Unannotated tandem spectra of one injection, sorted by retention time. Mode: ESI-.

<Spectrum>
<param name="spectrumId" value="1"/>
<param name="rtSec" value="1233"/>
<data>
<peak mz="704.5000" intensity="79"/>
<peak mz="739.0000" intensity="79"/>
<peak mz="775.1000" intensity="79"/>
<peak mz="775.9000" intensity="100"/>
<peak mz="784.2000" intensity="79"/>
<peak mz="791.7000" intensity="79"/>
<peak mz="800.7000" intensity="79"/>
<peak mz="820.2000" intensity="79"/>
<peak mz="824.0000" intensity="79"/>
<peak mz="843.3000" intensity="79"/>
<peak mz="849.8000" intensity="79"/>
<peak mz="853.7000" intensity="79"/>
<peak mz="876.8000" intensity="79"/>
<peak mz="879.4000" intensity="79"/>
<peak mz="896.4000" intensity="79"/>
<peak mz="902.5000" intensity="79"/>
<peak mz="909.0000" intensity="79"/>
<peak mz="910.0000" intensity="79"/>
<peak mz="912.9000" intensity="79"/>
<peak mz="915.4000" intensity="79"/>
</data>
</Spectrum>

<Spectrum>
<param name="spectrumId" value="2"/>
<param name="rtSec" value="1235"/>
<data>
<peak mz="704.0000" intensity="74"/>
<peak mz="707.6000" intensity="74"/>
<peak mz="716.6000" intensity="74"/>
<peak mz="724.2000" intensity="74"/>
<peak mz="733.6000" intensity="74"/>
<peak mz="739.8000" intensity="74"/>
<peak mz="743.5000" intensity="75"/>
<peak mz="746.2000" intensity="75"/>
<peak mz="769.3000" intensity="75"/>
<peak mz="776.8000" intensity="74"/>
<peak mz="779.6000" intensity="75"/>
<peak mz="786.4000" intensity="100"/>
<peak mz="798.8000" intensity="75"/>
<peak mz="799.6000" intensity="78"/>
<peak mz="805.3000" intensity="74"/>
<peak mz="828.4000" intensity="75"/>
<peak mz="834.9000" intensity="74"/>
<peak mz="851.7000" intensity="74"/>
<peak mz="868.4000" intensity="74"/>
<peak mz="887.5000" intensity="75"/>
</data>
</Spectrum>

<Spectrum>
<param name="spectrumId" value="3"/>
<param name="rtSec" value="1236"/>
<data>
<peak mz="708.5000" intensity="97"/>
<peak mz="721.4000" intensity="97"/>
<peak mz="737.9000" intensity="97"/>
<peak mz="744.5000" intensity="97"/>
<peak mz="748.4000" intensity="97"/>
<peak mz="775.3000" intensity="100"/>
<peak mz="804.7000" intensity="97"/>
<peak mz="807.4000" intensity="97"/>
<peak mz="811.1000" intensity="97"/>
<peak mz="826.7000" intensity="98"/>
<peak mz="833.2000" intensity="97"/>
<peak mz="837.1000" intensity="98"/>
<peak mz="839.6000" intensity="97"/>
<peak mz="856.2000" intensity="98"/>
<peak mz="869.1000" intensity="97"/>
<peak mz="879.3000" intensity="97"/>
<peak mz="885.8000" intensity="97"/>
<peak mz="899.8000" intensity="97"/>
<peak mz="908.8000" intensity="97"/>
<peak mz="916.4000" intensity="97"/>
</data>
</Spectrum>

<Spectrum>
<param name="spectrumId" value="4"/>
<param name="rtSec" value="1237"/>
<data>
<peak mz="703.9000" intensity="78"/>
<peak mz="718.1000" intensity="86"/>
<peak mz="733.4000" intensity="78"/>
<peak mz="737.2000" intensity="78"/>
<peak mz="739.7000" intensity="78"/>
<peak mz="746.2000" intensity="78"/>
<peak mz="752.6000" intensity="78"/>
<peak mz="753.8000" intensity="78"/>
<peak mz="788.9000" intensity="100"/>
<peak mz="792.6000" intensity="78"/>
<peak mz="798.8000" intensity="78"/>
<peak mz="811.7000" intensity="79"/>
<peak mz="824.8000" intensity="78"/>
<peak mz="828.4000" intensity="78"/>
<peak mz="847.9000" intensity="78"/>
<peak mz="854.4000" intensity="78"/>
<peak mz="897.8000" intensity="78"/>
<peak mz="900.6000" intensity="78"/>
<peak mz="910.9000" intensity="78"/>
<peak mz="917.2000" intensity="78"/>
</data>
</Spectrum>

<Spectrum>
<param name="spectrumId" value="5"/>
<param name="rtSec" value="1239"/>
<data>
<peak mz="705.9000" intensity="88"/>
<peak mz="713.9000" intensity="88"/>
<peak mz="733.3000" intensity="100"/>
<peak mz="734.2000" intensity="88"/>
<peak mz="735.3000" intensity="88"/>
<peak mz="757.4000" intensity="88"/>
<peak mz="763.8000" intensity="88"/>
<peak mz="767.6000" intensity="88"/>
<peak mz="778.0000" intensity="88"/>
<peak mz="780.4000" intensity="88"/>
<peak mz="786.9000" intensity="88"/>
<peak mz="790.8000" intensity="88"/>
<peak mz="793.5000" intensity="88"/>
<peak mz="839.6000" intensity="88"/>
<peak mz="852.5000" intensity="88"/>
<peak mz="870.2000" intensity="88"/>
<peak mz="883.1000" intensity="88"/>
<peak mz="892.2000" intensity="88"/>
<peak mz="893.3000" intensity="88"/>
<peak mz="898.7000" intensity="88"/>
</data>
</Spectrum>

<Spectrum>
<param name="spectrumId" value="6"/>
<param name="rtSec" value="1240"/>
<data>
<peak mz="703.9000" intensity="79"/>
<peak mz="706.6000" intensity="78"/>
<peak mz="713.0000" intensity="78"/>
<peak mz="714.0000" intensity="78"/>
<peak mz="732.4000" intensity="78"/>
<peak mz="733.6000" intensity="79"/>
<peak mz="736.1000" intensity="78"/>
<peak mz="742.5000" intensity="79"/>
<peak mz="748.9000" intensity="79"/>
<peak mz="753.7000" intensity="100"/>
<peak mz="778.6000" intensity="79"/>
<peak mz="785.0000" intensity="79"/>
<peak mz="788.9000" intensity="79"/>
<peak mz="791.7000" intensity="78"/>
<peak mz="808.1000" intensity="78"/>
<peak mz="838.8000" intensity="79"/>
<peak mz="844.3000" intensity="79"/>
<peak mz="857.1000" intensity="87"/>
<peak mz="861.1000" intensity="78"/>
<peak mz="897.0000" intensity="78"/>
</data>
</Spectrum>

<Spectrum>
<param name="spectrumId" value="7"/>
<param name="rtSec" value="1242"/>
<data>
<peak mz="714.3000" intensity="99"/>
<peak mz="731.0000" intensity="99"/>
<peak mz="753.0000" intensity="99"/>
<peak mz="760.4000" intensity="100"/>
<peak mz="770.7000" intensity="99"/>
<peak mz="774.5000" intensity="100"/>
<peak mz="789.9000" intensity="100"/>
<peak mz="800.2000" intensity="99"/>
<peak mz="806.5000" intensity="100"/>
<peak mz="816.9000" intensity="100"/>
<peak mz="829.5000" intensity="99"/>
<peak mz="843.5000" intensity="99"/>
<peak mz="859.1000" intensity="100"/>
<peak mz="866.6000" intensity="100"/>
<peak mz="874.6000" intensity="100"/>
<peak mz="889.6000" intensity="99"/>
<peak mz="892.5000" intensity="100"/>
<peak mz="896.1000" intensity="99"/>
<peak mz="905.3000" intensity="100"/>
<peak mz="912.7000" intensity="99"/>
</data>
</Spectrum>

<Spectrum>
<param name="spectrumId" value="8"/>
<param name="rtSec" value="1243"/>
<data>
<peak mz="709.4000" intensity="91"/>
<peak mz="726.0000" intensity="91"/>
<peak mz="738.8000" intensity="91"/>
<peak mz="740.1000" intensity="90"/>
<peak mz="752.9000" intensity="91"/>
<peak mz="755.5000" intensity="91"/>
<peak mz="778.5000" intensity="91"/>
<peak mz="785.0000" intensity="90"/>
<peak mz="798.9000" intensity="91"/>
<peak mz="801.4000" intensity="91"/>
<peak mz="811.9000" intensity="91"/>
<peak mz="824.9000" intensity="91"/>
<peak mz="868.1000" intensity="90"/>
<peak mz="870.9000" intensity="91"/>
<peak mz="872.7000" intensity="100"/>
<peak mz="873.5000" intensity="91"/>
<peak mz="883.6000" intensity="91"/>
<peak mz="890.1000" intensity="90"/>
<peak mz="906.7000" intensity="91"/>
<peak mz="919.5000" intensity="91"/>
</data>
</Spectrum>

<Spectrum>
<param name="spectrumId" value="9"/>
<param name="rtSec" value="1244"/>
<data>
<peak mz="705.3000" intensity="89"/>
<peak mz="728.4000" intensity="89"/>
<peak mz="731.3000" intensity="88"/>
<peak mz="734.9000" intensity="88"/>
<peak mz="750.4000" intensity="88"/>
<peak mz="760.8000" intensity="88"/>
<peak mz="764.5000" intensity="89"/>
<peak mz="767.0000" intensity="88"/>
<peak mz="779.9000" intensity="88"/>
<peak mz="786.5000" intensity="88"/>
<peak mz="790.4000" intensity="89"/>
<peak mz="795.4000" intensity="89"/>
<peak mz="803.1000" intensity="89"/>
<peak mz="839.0000" intensity="88"/>
<peak mz="842.6000" intensity="100"/>
<peak mz="863.2000" intensity="88"/>
<peak mz="885.1000" intensity="88"/>
<peak mz="886.3000" intensity="89"/>
<peak mz="912.0000" intensity="89"/>
<peak mz="918.0000" intensity="92"/>
</data>
</Spectrum>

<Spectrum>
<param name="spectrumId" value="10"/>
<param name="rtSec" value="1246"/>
<data>
<peak mz="703.4000" intensity="99"/>
<peak mz="712.5000" intensity="99"/>
<peak mz="745.9000" intensity="100"/>
<peak mz="758.9000" intensity="100"/>
<peak mz="765.1000" intensity="99"/>
<peak mz="771.5000" intensity="100"/>
<peak mz="794.7000" intensity="100"/>
<peak mz="801.1000" intensity="99"/>
<peak mz="805.0000" intensity="99"/>
<peak mz="818.8000" intensity="99"/>
<peak mz="834.5000" intensity="99"/>
<peak mz="840.9000" intensity="99"/>
<peak mz="847.3000" intensity="99"/>
<peak mz="853.8000" intensity="100"/>
<peak mz="864.2000" intensity="99"/>
<peak mz="876.9000" intensity="100"/>
<peak mz="883.4000" intensity="99"/>
<peak mz="889.9000" intensity="99"/>
<peak mz="893.7000" intensity="99"/>
<peak mz="906.6000" intensity="99"/>
</data>
</Spectrum>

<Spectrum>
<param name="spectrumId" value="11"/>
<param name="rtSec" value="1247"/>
<data>
<peak mz="701.6000" intensity="81"/>
<peak mz="704.2000" intensity="81"/>
<peak mz="731.3000" intensity="81"/>
<peak mz="733.8000" intensity="81"/>
<peak mz="740.3000" intensity="81"/>
<peak mz="744.2000" intensity="81"/>
<peak mz="746.8000" intensity="81"/>
<peak mz="753.0000" intensity="100"/>
<peak mz="757.1000" intensity="81"/>
<peak mz="782.9000" intensity="80"/>
<peak mz="783.9000" intensity="81"/>
<peak mz="799.4000" intensity="81"/>
<peak mz="803.3000" intensity="81"/>
<peak mz="816.3000" intensity="81"/>
<peak mz="822.5000" intensity="81"/>
<peak mz="858.6000" intensity="81"/>
<peak mz="866.1000" intensity="81"/>
<peak mz="881.6000" intensity="81"/>
<peak mz="889.1000" intensity="81"/>
<peak mz="890.0000" intensity="91"/>
</data>
</Spectrum>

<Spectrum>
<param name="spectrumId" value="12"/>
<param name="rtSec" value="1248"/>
<data>
<peak mz="721.9000" intensity="99"/>
<peak mz="723.1000" intensity="99"/>
<peak mz="729.5000" intensity="100"/>
<peak mz="748.9000" intensity="100"/>
<peak mz="752.5000" intensity="99"/>
<peak mz="755.3000" intensity="99"/>
<peak mz="761.7000" intensity="99"/>
<peak mz="772.0000" intensity="100"/>
<peak mz="774.5000" intensity="99"/>
<peak mz="791.2000" intensity="99"/>
<peak mz="797.7000" intensity="100"/>
<peak mz="804.1000" intensity="100"/>
<peak mz="810.6000" intensity="99"/>
<peak mz="833.7000" intensity="99"/>
<peak mz="834.8000" intensity="99"/>
<peak mz="857.7000" intensity="99"/>
<peak mz="864.3000" intensity="99"/>
<peak mz="890.1000" intensity="99"/>
<peak mz="896.4000" intensity="99"/>
<peak mz="909.3000" intensity="100"/>
</data>
</Spectrum>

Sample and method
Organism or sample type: Homo sapiens
Strain: hMEC FL2
Method: NL87 scan
Material: mammary epithelial stem-like cells
Dataset: Glucose-6-phosphate-dehydrogenase on old peroxisomes maintains self-renewal of epithelial stem cells after asymmetric cell division
